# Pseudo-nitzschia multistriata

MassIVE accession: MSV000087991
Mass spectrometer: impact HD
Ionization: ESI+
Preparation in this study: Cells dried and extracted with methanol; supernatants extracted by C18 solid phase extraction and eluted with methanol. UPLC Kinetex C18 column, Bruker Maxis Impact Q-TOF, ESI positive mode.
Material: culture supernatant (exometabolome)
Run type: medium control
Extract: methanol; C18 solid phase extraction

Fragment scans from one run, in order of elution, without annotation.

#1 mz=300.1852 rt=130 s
	(79.008 9%)
	(89.016 100%)
	(91.011 6%)
	(102.050 8%)
	(107.030 6%)
	(107.044 7%)
	(110.031 34%)
	(119.010 23%)
	(122.033 10%)
	(123.042 43%)
	(124.049 24%)
	(124.077 5%)
	(133.050 69%)
	(137.048 6%)
	(144.015 9%)
	(151.064 5%)
	(177.084 19%)
	(223.078 4%)
	(237.112 10%)
	(253.092 14%)
	(281.089 13%)
	(283.156 10%)

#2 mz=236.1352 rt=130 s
	(79.007 19%)
	(81.024 20%)
	(82.020 10%)
	(84.036 13%)
	(86.051 4%)
	(91.011 10%)
	(95.042 10%)
	(100.982 3%)
	(102.050 100%)
	(103.053 6%)
	(105.029 5%)
	(107.045 37%)
	(108.048 3%)
	(114.015 3%)
	(123.042 3%)
	(123.079 42%)
	(124.075 38%)
	(125.079 3%)
	(128.070 7%)
	(152.074 3%)
	(170.088 17%)
	(184.142 4%)

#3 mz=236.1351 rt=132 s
	(79.008 16%)
	(81.024 22%)
	(82.020 11%)
	(84.035 15%)
	(85.019 3%)
	(91.010 8%)
	(95.042 11%)
	(102.050 100%)
	(103.053 3%)
	(105.029 8%)
	(107.045 34%)
	(108.047 3%)
	(109.050 4%)
	(114.014 3%)
	(123.042 3%)
	(123.079 48%)
	(124.075 30%)
	(128.071 10%)
	(152.074 5%)
	(170.087 14%)
	(171.091 3%)
	(184.141 5%)

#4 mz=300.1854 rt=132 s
	(79.008 19%)
	(87.000 14%)
	(89.016 100%)
	(91.010 21%)
	(102.050 15%)
	(107.030 14%)
	(107.045 31%)
	(110.031 76%)
	(115.000 11%)
	(119.011 47%)
	(122.032 17%)
	(123.042 92%)
	(123.078 17%)
	(124.048 56%)
	(124.075 17%)
	(133.049 48%)
	(144.013 22%)
	(170.088 16%)
	(223.078 11%)
	(237.112 17%)
	(253.090 26%)
	(281.087 21%)

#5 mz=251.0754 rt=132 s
	(91.011 5%)
	(116.068 2%)
	(135.032 3%)
	(152.008 4%)
	(165.016 2%)
	(178.014 4%)
	(179.023 50%)
	(180.027 8%)
	(181.019 2%)
	(183.030 15%)
	(192.032 21%)
	(203.025 2%)
	(210.045 100%)
	(211.048 8%)
	(212.042 4%)
	(219.046 3%)
	(220.054 63%)
	(221.058 5%)
	(233.062 3%)
	(234.046 4%)
	(249.175 2%)
	(251.076 60%)

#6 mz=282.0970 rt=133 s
	(82.007 3%)
	(107.021 1%)
	(110.031 49%)
	(111.035 3%)
	(121.028 2%)
	(122.034 4%)
	(123.042 100%)
	(124.049 65%)
	(125.053 5%)
	(135.044 2%)
	(137.048 13%)
	(139.063 4%)
	(144.013 8%)
	(174.073 2%)
	(204.089 8%)
	(221.116 13%)
	(222.118 1%)
	(223.079 4%)
	(233.064 1%)
	(249.112 3%)
	(253.091 20%)
	(254.095 3%)

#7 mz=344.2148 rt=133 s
	(86.999 7%)
	(89.016 100%)
	(102.049 10%)
	(107.028 7%)
	(109.025 4%)
	(110.031 5%)
	(122.033 14%)
	(123.041 29%)
	(123.080 5%)
	(124.050 4%)
	(133.050 66%)
	(135.046 4%)
	(157.071 5%)
	(172.068 4%)
	(177.084 17%)
	(179.082 5%)
	(211.087 6%)
	(239.129 6%)
	(327.149 4%)
	(327.190 5%)
	(342.166 6%)
	(344.212 9%)

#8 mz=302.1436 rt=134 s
	(79.008 24%)
	(81.023 19%)
	(86.014 12%)
	(91.010 25%)
	(93.026 25%)
	(95.043 13%)
	(102.049 32%)
	(105.029 20%)
	(107.045 33%)
	(110.031 30%)
	(114.999 27%)
	(119.011 100%)
	(122.033 25%)
	(123.042 100%)
	(123.079 23%)
	(124.049 28%)
	(137.057 13%)
	(145.068 13%)
	(168.108 17%)
	(170.089 21%)
	(300.140 14%)
	(300.172 12%)

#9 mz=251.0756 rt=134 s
	(84.035 25%)
	(91.010 98%)
	(102.051 35%)
	(105.029 16%)
	(123.041 21%)
	(123.078 17%)
	(137.059 12%)
	(152.040 16%)
	(158.086 60%)
	(159.051 14%)
	(175.081 12%)
	(179.022 47%)
	(183.031 12%)
	(185.046 16%)
	(192.030 25%)
	(192.074 13%)
	(206.094 13%)
	(210.045 100%)
	(220.054 48%)
	(249.143 12%)
	(249.175 21%)
	(251.075 73%)

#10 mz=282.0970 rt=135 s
	(82.007 2%)
	(107.019 2%)
	(110.031 48%)
	(111.035 3%)
	(119.012 3%)
	(121.027 5%)
	(122.034 5%)
	(123.042 100%)
	(124.049 66%)
	(125.053 4%)
	(135.044 3%)
	(137.047 13%)
	(139.061 4%)
	(144.014 7%)
	(204.087 7%)
	(221.116 13%)
	(223.078 5%)
	(237.112 2%)
	(249.114 3%)
	(253.092 19%)
	(254.094 2%)
	(280.174 2%)

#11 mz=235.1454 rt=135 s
	(79.008 3%)
	(81.024 19%)
	(82.025 3%)
	(84.035 10%)
	(86.015 21%)
	(86.051 3%)
	(91.010 2%)
	(95.043 8%)
	(100.034 13%)
	(102.050 100%)
	(103.053 5%)
	(105.029 2%)
	(107.045 6%)
	(112.035 3%)
	(121.061 2%)
	(123.041 4%)
	(123.079 51%)
	(124.082 5%)
	(128.070 9%)
	(168.108 47%)
	(169.114 3%)
	(184.141 4%)

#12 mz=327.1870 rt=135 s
	(86.999 6%)
	(89.016 100%)
	(90.017 5%)
	(95.005 5%)
	(119.048 7%)
	(121.029 5%)
	(122.034 13%)
	(123.042 14%)
	(124.048 5%)
	(133.050 46%)
	(135.045 8%)
	(136.042 9%)
	(147.052 5%)
	(149.063 5%)
	(151.042 5%)
	(164.041 9%)
	(177.085 14%)
	(204.086 5%)
	(325.115 5%)
	(325.150 15%)
	(325.206 5%)
	(327.186 7%)

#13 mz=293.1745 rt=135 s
	(99.001 7%)
	(102.050 50%)
	(122.033 25%)
	(123.042 12%)
	(123.079 29%)
	(145.015 40%)
	(157.069 8%)
	(161.064 6%)
	(175.067 7%)
	(192.032 7%)
	(193.113 11%)
	(202.082 100%)
	(202.120 6%)
	(203.083 15%)
	(233.064 21%)
	(235.097 20%)
	(273.108 5%)
	(274.127 5%)
	(276.147 5%)
	(291.115 10%)
	(291.157 9%)
	(293.178 14%)

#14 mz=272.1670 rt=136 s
	(58.014 9%)
	(79.008 6%)
	(81.024 65%)
	(84.036 13%)
	(87.000 8%)
	(95.042 15%)
	(103.034 6%)
	(105.029 6%)
	(115.000 48%)
	(119.025 5%)
	(121.064 5%)
	(122.035 6%)
	(123.042 5%)
	(123.079 100%)
	(124.046 5%)
	(124.082 7%)
	(128.025 5%)
	(140.109 19%)
	(145.015 10%)
	(202.081 10%)
	(270.150 18%)
	(272.167 83%)

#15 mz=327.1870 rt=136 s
	(87.000 4%)
	(89.016 100%)
	(90.019 5%)
	(99.001 2%)
	(106.024 3%)
	(107.028 5%)
	(109.024 2%)
	(111.041 2%)
	(122.033 5%)
	(123.043 5%)
	(133.050 47%)
	(134.055 3%)
	(136.041 3%)
	(143.051 2%)
	(145.031 2%)
	(157.070 2%)
	(159.049 3%)
	(164.039 5%)
	(177.083 10%)
	(325.151 4%)
	(325.198 3%)
	(327.188 3%)

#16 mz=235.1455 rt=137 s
	(81.024 17%)
	(84.036 11%)
	(86.015 17%)
	(86.051 5%)
	(91.013 4%)
	(95.043 11%)
	(100.034 9%)
	(102.050 100%)
	(103.053 6%)
	(105.031 5%)
	(107.043 6%)
	(109.060 4%)
	(123.079 53%)
	(128.070 8%)
	(135.045 8%)
	(168.108 27%)
	(173.050 4%)
	(175.060 4%)
	(184.144 5%)
	(186.086 4%)
	(190.097 4%)
	(216.107 5%)

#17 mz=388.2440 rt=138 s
	(87.001 4%)
	(89.016 85%)
	(90.019 3%)
	(102.050 6%)
	(105.028 4%)
	(109.024 4%)
	(110.030 4%)
	(122.033 9%)
	(123.042 8%)
	(123.079 2%)
	(124.049 4%)
	(133.050 100%)
	(134.054 4%)
	(135.045 3%)
	(161.062 2%)
	(177.083 27%)
	(195.091 3%)
	(221.116 6%)
	(327.188 4%)
	(371.217 8%)
	(386.186 3%)
	(386.214 3%)

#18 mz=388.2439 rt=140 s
	(87.000 6%)
	(89.016 100%)
	(90.019 6%)
	(102.050 3%)
	(102.997 3%)
	(105.030 2%)
	(107.030 3%)
	(122.034 3%)
	(123.041 4%)
	(131.033 2%)
	(133.050 82%)
	(134.054 7%)
	(177.083 25%)
	(178.086 2%)
	(195.095 2%)
	(221.117 3%)
	(239.130 2%)
	(283.158 3%)
	(327.187 3%)
	(371.216 8%)
	(372.217 2%)
	(386.218 1%)

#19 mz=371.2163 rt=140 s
	(87.001 4%)
	(89.016 100%)
	(90.020 6%)
	(99.001 10%)
	(102.050 6%)
	(105.029 4%)
	(107.030 5%)
	(107.044 5%)
	(109.025 5%)
	(110.031 5%)
	(121.026 4%)
	(122.034 12%)
	(123.042 12%)
	(131.034 4%)
	(133.051 65%)
	(134.056 9%)
	(135.045 4%)
	(137.059 4%)
	(149.062 6%)
	(177.082 12%)
	(202.080 7%)
	(369.179 4%)

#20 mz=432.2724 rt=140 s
	(86.999 7%)
	(89.016 74%)
	(102.998 4%)
	(110.032 5%)
	(122.034 18%)
	(123.042 15%)
	(124.049 9%)
	(131.034 3%)
	(132.009 9%)
	(133.050 100%)
	(134.055 6%)
	(135.044 3%)
	(167.061 3%)
	(177.083 29%)
	(216.101 3%)
	(221.114 8%)
	(249.115 3%)
	(253.091 6%)
	(327.186 3%)
	(415.247 12%)
	(430.206 5%)
	(430.247 3%)

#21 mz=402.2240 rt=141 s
	(86.999 18%)
	(89.016 33%)
	(102.998 100%)
	(103.034 4%)
	(104.002 4%)
	(107.030 3%)
	(110.030 3%)
	(119.011 8%)
	(122.034 10%)
	(123.042 7%)
	(131.035 10%)
	(133.050 39%)
	(135.045 3%)
	(147.032 7%)
	(153.058 4%)
	(163.068 4%)
	(175.067 9%)
	(177.084 8%)
	(191.063 3%)
	(207.095 3%)
	(212.067 3%)
	(400.211 4%)

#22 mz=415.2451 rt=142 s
	(86.999 5%)
	(89.015 100%)
	(90.019 5%)
	(99.002 4%)
	(102.050 6%)
	(102.998 2%)
	(107.030 5%)
	(110.031 3%)
	(122.034 14%)
	(123.042 9%)
	(123.079 10%)
	(133.050 71%)
	(134.054 3%)
	(145.017 7%)
	(159.034 8%)
	(177.083 13%)
	(202.082 26%)
	(203.084 3%)
	(216.099 25%)
	(217.101 3%)
	(221.116 3%)
	(242.119 2%)

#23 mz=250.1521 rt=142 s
	(79.008 4%)
	(81.024 26%)
	(83.029 5%)
	(84.035 18%)
	(95.043 8%)
	(100.034 36%)
	(102.050 100%)
	(116.031 27%)
	(121.063 4%)
	(123.043 7%)
	(123.080 74%)
	(124.083 6%)
	(128.070 14%)
	(142.052 9%)
	(145.066 4%)
	(157.069 4%)
	(180.110 6%)
	(184.141 5%)
	(198.122 88%)
	(199.126 11%)
	(248.142 4%)
	(248.179 9%)

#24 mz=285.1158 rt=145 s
	(68.985 30%)
	(83.004 36%)
	(84.984 30%)
	(87.000 7%)
	(91.011 31%)
	(93.026 88%)
	(94.029 7%)
	(95.006 11%)
	(99.002 16%)
	(102.998 10%)
	(105.004 10%)
	(105.028 13%)
	(110.031 7%)
	(111.004 40%)
	(119.011 53%)
	(119.047 7%)
	(121.027 100%)
	(122.032 11%)
	(123.042 13%)
	(129.019 35%)
	(147.033 19%)
	(165.046 8%)

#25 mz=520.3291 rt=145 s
	(86.999 7%)
	(89.016 76%)
	(90.019 4%)
	(102.049 2%)
	(102.998 4%)
	(107.029 3%)
	(117.053 2%)
	(122.034 3%)
	(131.034 5%)
	(133.050 100%)
	(134.054 9%)
	(175.067 4%)
	(177.083 35%)
	(178.087 4%)
	(221.115 7%)
	(239.126 2%)
	(265.144 2%)
	(307.097 2%)
	(459.276 2%)
	(503.301 12%)
	(504.304 3%)
	(520.327 2%)

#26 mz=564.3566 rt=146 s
	(86.999 5%)
	(89.016 56%)
	(90.019 3%)
	(107.030 2%)
	(122.034 2%)
	(123.042 2%)
	(131.034 4%)
	(133.050 100%)
	(134.054 7%)
	(175.067 4%)
	(177.083 39%)
	(178.088 3%)
	(221.115 9%)
	(237.112 3%)
	(265.144 2%)
	(279.073 12%)
	(280.074 2%)
	(283.158 2%)
	(503.301 2%)
	(547.330 15%)
	(548.335 3%)
	(564.355 3%)

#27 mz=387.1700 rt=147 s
	(87.000 9%)
	(89.015 13%)
	(93.026 14%)
	(102.050 10%)
	(105.029 100%)
	(106.033 17%)
	(119.011 12%)
	(119.048 10%)
	(121.027 33%)
	(122.033 23%)
	(123.042 29%)
	(123.079 12%)
	(124.049 13%)
	(133.049 10%)
	(135.045 12%)
	(137.026 11%)
	(145.068 10%)
	(149.063 9%)
	(153.057 9%)
	(161.064 16%)
	(175.081 11%)
	(202.080 14%)

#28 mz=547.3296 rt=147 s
	(86.999 10%)
	(89.015 85%)
	(90.019 4%)
	(99.003 6%)
	(102.998 49%)
	(117.053 6%)
	(122.034 16%)
	(123.043 8%)
	(124.048 7%)
	(131.036 8%)
	(133.050 100%)
	(134.055 7%)
	(135.046 5%)
	(139.062 7%)
	(147.031 9%)
	(167.076 5%)
	(175.067 5%)
	(177.084 30%)
	(221.113 5%)
	(235.095 6%)
	(253.092 4%)
	(281.086 5%)

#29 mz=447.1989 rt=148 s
	(80.999 3%)
	(122.033 88%)
	(123.041 37%)
	(124.047 5%)
	(133.049 5%)
	(137.049 4%)
	(139.063 34%)
	(140.066 3%)
	(167.062 10%)
	(177.084 5%)
	(191.102 8%)
	(197.037 6%)
	(206.101 4%)
	(207.023 11%)
	(219.100 7%)
	(221.116 5%)
	(225.035 9%)
	(250.121 4%)
	(281.103 10%)
	(417.188 4%)
	(445.186 3%)
	(447.199 100%)

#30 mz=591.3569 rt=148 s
	(87.000 12%)
	(89.016 72%)
	(90.019 4%)
	(102.998 53%)
	(103.034 4%)
	(117.053 3%)
	(122.033 5%)
	(123.042 3%)
	(131.034 9%)
	(133.050 100%)
	(134.052 6%)
	(147.031 11%)
	(163.066 6%)
	(175.068 9%)
	(177.083 33%)
	(178.086 2%)
	(191.064 4%)
	(207.098 4%)
	(221.115 4%)
	(235.096 6%)
	(249.115 2%)
	(307.098 6%)
